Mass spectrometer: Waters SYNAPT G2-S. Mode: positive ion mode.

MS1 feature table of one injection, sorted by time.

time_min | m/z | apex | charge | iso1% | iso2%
13.26 | 139.123 | 4.4e2 | - | - | -
13.26 | 242.283 | 3.7e2 | - | - | -
13.26 | 211.912 | 3.5e2 | - | - | -
13.26 | 151.862 | 3.4e2 | - | - | -
13.26 | 231.251 | 3.2e2 | - | - | -
13.26 | 236.927 | 3.1e2 | - | - | -
13.26 | 590.299 | 3.1e2 | - | - | -
13.32 | 246.183 | 7.2e2 | - | - | -
13.32 | 351.094 | 7.1e2 | - | - | -
13.32 | 468.382 | 6.5e2 | - | - | -
13.32 | 135.080 | 4.8e2 | - | - | -
13.32 | 174.972 | 4.7e2 | - | - | -
13.32 | 170.130 | 3.4e2 | - | - | -
13.32 | 164.128 | 3.1e2 | - | - | -
13.32 | 388.253 | 3.0e2 | - | - | -
13.32 | 192.123 | 3.0e2 | - | - | -
13.40 | 296.170 | 1.2e3 | - | - | -
13.40 | 345.077 | 1.1e3 | - | - | -
13.40 | 177.112 | 6.5e2 | - | - | -
13.40 | 181.158 | 6.2e2 | - | - | -
13.40 | 800.240 | 4.0e2 | - | - | -
13.40 | 514.537 | 3.7e2 | - | - | -
13.40 | 427.388 | 2.9e2 | - | - | -
13.46 | 166.107 | 1.8e3 | - | - | -
13.46 | 283.013 | 6.1e2 | - | - | -
13.46 | 237.195 | 6.0e2 | - | - | -
13.46 | 238.179 | 5.4e2 | - | - | -
13.46 | 550.342 | 4.1e2 | - | - | -
13.46 | 456.249 | 3.2e2 | - | - | -
13.46 | 250.941 | 2.9e2 | - | - | -
13.52 | 265.001 | 1.2e3 | - | - | -
13.52 | 121.040 | 9.0e2 | - | - | -
13.52 | 125.109 | 7.8e2 | - | - | -
13.52 | 356.072 | 7.8e2 | - | - | -
13.52 | 306.305 | 4.6e2 | - | - | -
13.52 | 269.264 | 4.3e2 | - | - | -
13.52 | 384.063 | 4.2e2 | - | - | -
13.52 | 166.087 | 3.8e2 | - | - | -
13.52 | 462.290 | 3.5e2 | - | - | -
13.52 | 177.128 | 2.9e2 | - | - | -
13.52 | 153.860 | 2.6e2 | - | - | -
13.60 | 663.456 | 8.8e2 | - | - | -
13.60 | 356.987 | 5.6e2 | - | - | -
13.66 | 779.601 | 6.2e2 | - | - | -
13.66 | 149.060 | 5.0e2 | - | - | -
13.66 | 838.237 | 5.0e2 | - | - | -
13.66 | 181.134 | 4.8e2 | - | - | -
13.66 | 258.916 | 4.4e2 | - | - | -
13.66 | 351.088 | 4.2e2 | - | - | -
13.66 | 175.132 | 3.2e2 | - | - | -
13.66 | 180.102 | 2.8e2 | - | - | -
13.66 | 176.128 | 2.6e2 | - | - | -
13.74 | 191.116 | 8.8e2 | - | - | -
13.74 | 154.983 | 8.7e2 | - | - | -
13.74 | 457.270 | 8.5e2 | - | - | -
13.74 | 689.204 | 6.6e2 | - | - | -
13.74 | 419.043 | 6.4e2 | - | - | -
13.74 | 239.150 | 5.3e2 | - | - | -
13.74 | 170.137 | 4.4e2 | - | - | -
13.74 | 506.311 | 3.9e2 | - | - | -
13.74 | 380.294 | 3.2e2 | - | - | -
13.79 | 322.212 | 7.1e2 | - | - | -
13.79 | 343.013 | 4.9e2 | - | - | -
13.79 | 371.104 | 4.8e2 | - | - | -
13.79 | 227.201 | 3.9e2 | - | - | -
13.79 | 135.118 | 3.1e2 | - | - | -
13.87 | 836.243 | 1.1e3 | - | - | -
13.87 | 233.955 | 8.8e2 | - | - | -
13.87 | 296.294 | 7.5e2 | - | - | -
13.87 | 154.086 | 5.7e2 | - | - | -
13.87 | 168.047 | 4.6e2 | - | - | -
13.87 | 105.034 | 3.5e2 | - | - | -
13.87 | 176.105 | 3.3e2 | - | - | -
13.87 | 324.200 | 3.2e2 | - | - | -
13.87 | 349.073 | 3.0e2 | - | - | -
13.87 | 229.050 | 2.7e2 | - | - | -
13.93 | 219.050 | 8.9e2 | - | - | -
13.93 | 223.045 | 7.4e2 | - | - | -
13.93 | 400.036 | 5.1e2 | - | - | -
13.93 | 253.146 | 4.3e2 | - | - | -
13.99 | 383.061 | 1.8e3 | - | - | -
13.99 | 375.998 | 6.1e2 | - | - | -
13.99 | 841.780 | 5.8e2 | - | - | -
13.99 | 231.065 | 4.5e2 | - | - | -
13.99 | 191.020 | 4.4e2 | - | - | -
13.99 | 163.988 | 4.4e2 | - | - | -
13.99 | 122.081 | 4.2e2 | - | - | -
13.99 | 537.067 | 4.0e2 | - | - | -
13.99 | 281.184 | 3.8e2 | - | - | -
13.99 | 367.015 | 3.5e2 | - | - | -
13.99 | 240.001 | 3.4e2 | - | - | -
13.99 | 371.061 | 2.6e2 | - | - | -
14.07 | 265.035 | 9.2e2 | - | - | -
14.07 | 841.430 | 6.1e2 | - | - | -
14.07 | 182.994 | 4.9e2 | - | - | -
14.07 | 342.019 | 4.4e2 | - | - | -
14.07 | 273.167 | 4.1e2 | - | - | -
14.07 | 462.288 | 4.1e2 | - | - | -
14.07 | 287.160 | 3.9e2 | - | - | -
14.07 | 214.251 | 3.6e2 | - | - | -
14.07 | 152.968 | 3.4e2 | - | - | -
14.07 | 250.184 | 3.3e2 | - | - | -
14.07 | 311.204 | 2.7e2 | - | - | -
14.13 | 133.098 | 1.4e3 | - | - | -
14.13 | 173.989 | 1.2e3 | - | - | -
14.13 | 402.073 | 8.1e2 | - | - | -
14.13 | 115.087 | 6.8e2 | - | - | -
14.13 | 212.988 | 5.6e2 | - | - | -
14.13 | 446.134 | 5.5e2 | - | - | -
14.13 | 313.184 | 4.7e2 | - | - | -
14.13 | 269.268 | 3.9e2 | - | - | -
14.21 | 228.089 | 1.3e3 | - | - | -
14.21 | 316.978 | 8.3e2 | - | - | -
14.21 | 158.959 | 7.7e2 | - | - | -
14.21 | 309.176 | 7.1e2 | - | - | -
14.21 | 119.089 | 7.0e2 | - | - | -
14.21 | 220.990 | 6.7e2 | - | - | -
14.21 | 371.326 | 5.2e2 | - | - | -
14.21 | 751.211 | 4.5e2 | - | - | -
14.21 | 427.388 | 2.9e2 | - | - | -
14.27 | 155.978 | 1.4e3 | - | - | -
14.27 | 158.093 | 8.8e2 | - | - | -
14.27 | 198.918 | 5.5e2 | - | - | -
14.27 | 495.022 | 5.1e2 | - | - | -
14.27 | 151.116 | 3.8e2 | - | - | -
14.27 | 179.000 | 3.5e2 | - | - | -
14.27 | 212.199 | 3.1e2 | - | - | -
14.35 | 283.046 | 1.9e3 | - | - | -
14.35 | 268.263 | 1.6e3 | - | - | -
14.35 | 245.027 | 1.5e3 | - | - | -
14.35 | 298.022 | 1.4e3 | - | - | -
14.35 | 249.195 | 4.3e2 | - | - | -
14.35 | 283.008 | 4.1e2 | - | - | -
14.35 | 206.139 | 4.1e2 | - | - | -
14.35 | 220.170 | 3.6e2 | - | - | -
14.35 | 222.954 | 3.1e2 | - | - | -
14.41 | 779.505 | 8.6e2 | - | - | -
14.41 | 358.304 | 6.1e2 | - | - | -
14.41 | 128.070 | 5.0e2 | - | - | -
14.41 | 363.308 | 4.5e2 | - | - | -
14.41 | 476.302 | 3.7e2 | - | - | -
14.41 | 270.139 | 3.4e2 | - | - | -
14.41 | 306.306 | 3.2e2 | - | - | -
14.41 | 564.359 | 2.9e2 | - | - | -
14.41 | 140.949 | 2.9e2 | - | - | -
14.46 | 779.420 | 7.9e2 | - | - | -
14.46 | 360.025 | 6.9e2 | - | - | -
14.46 | 193.130 | 6.3e2 | - | - | -
14.46 | 779.786 | 5.3e2 | - | - | -
14.46 | 176.128 | 4.8e2 | - | - | -
14.46 | 714.549 | 4.2e2 | - | - | -
14.46 | 221.085 | 3.3e2 | - | - | -
14.46 | 344.299 | 2.9e2 | - | - | -
14.54 | 184.993 | 1.3e3 | - | - | -
14.54 | 779.602 | 9.0e2 | - | - | -
14.54 | 360.185 | 7.9e2 | - | - | -
14.54 | 228.170 | 7.7e2 | - | - | -
14.54 | 158.094 | 5.3e2 | - | - | -
14.54 | 714.804 | 5.0e2 | - | - | -
14.54 | 122.957 | 4.5e2 | - | - | -
14.54 | 317.172 | 4.1e2 | - | - | -
14.54 | 117.102 | 3.1e2 | - | - | -
14.60 | 404.174 | 1.2e3 | - | - | -
14.60 | 779.691 | 8.8e2 | - | - | -
14.60 | 111.092 | 5.1e2 | - | - | -
14.60 | 451.360 | 4.9e2 | - | - | -
14.60 | 309.186 | 4.5e2 | - | - | -
14.60 | 308.049 | 2.9e2 | - | - | -
14.68 | 358.307 | 5.9e2 | - | - | -
14.68 | 258.916 | 5.0e2 | - | - | -
14.68 | 239.147 | 4.2e2 | - | - | -
14.68 | 172.976 | 3.4e2 | - | - | -
14.68 | 434.229 | 3.3e2 | - | - | -
14.74 | 157.961 | 8.7e2 | - | - | -
14.74 | 445.260 | 5.4e2 | - | - | -
14.74 | 174.973 | 4.9e2 | - | - | -
14.74 | 701.405 | 4.8e2 | - | - | -
14.74 | 141.968 | 3.8e2 | - | - | -
14.74 | 164.128 | 3.2e2 | - | - | -
14.74 | 206.135 | 3.2e2 | - | - | -
14.82 | 714.638 | 8.1e2 | - | - | -
14.82 | 294.206 | 7.0e2 | - | - | -
14.82 | 401.236 | 6.8e2 | - | - | -
14.82 | 200.128 | 6.0e2 | - | - | -
14.82 | 114.092 | 3.5e2 | - | - | -
14.88 | 216.928 | 9.0e2 | - | - | -
14.88 | 664.456 | 8.9e2 | - | - | -
14.88 | 229.154 | 5.8e2 | - | - | -
14.88 | 340.196 | 5.4e2 | - | - | -
14.88 | 311.204 | 4.8e2 | - | - | -
14.88 | 154.087 | 4.7e2 | - | - | -
14.88 | 164.092 | 2.8e2 | - | - | -
14.94 | 240.965 | 1.2e3 | - | - | -
14.94 | 122.082 | 5.2e2 | - | - | -
14.94 | 313.183 | 5.0e2 | - | - | -
14.94 | 253.141 | 3.0e2 | - | - | -
14.94 | 212.853 | 3.0e2 | - | - | -
15.02 | 299.019 | 1.4e3 | - | - | -
15.02 | 195.014 | 7.9e2 | - | - | -
15.02 | 384.061 | 6.0e2 | - | - | -
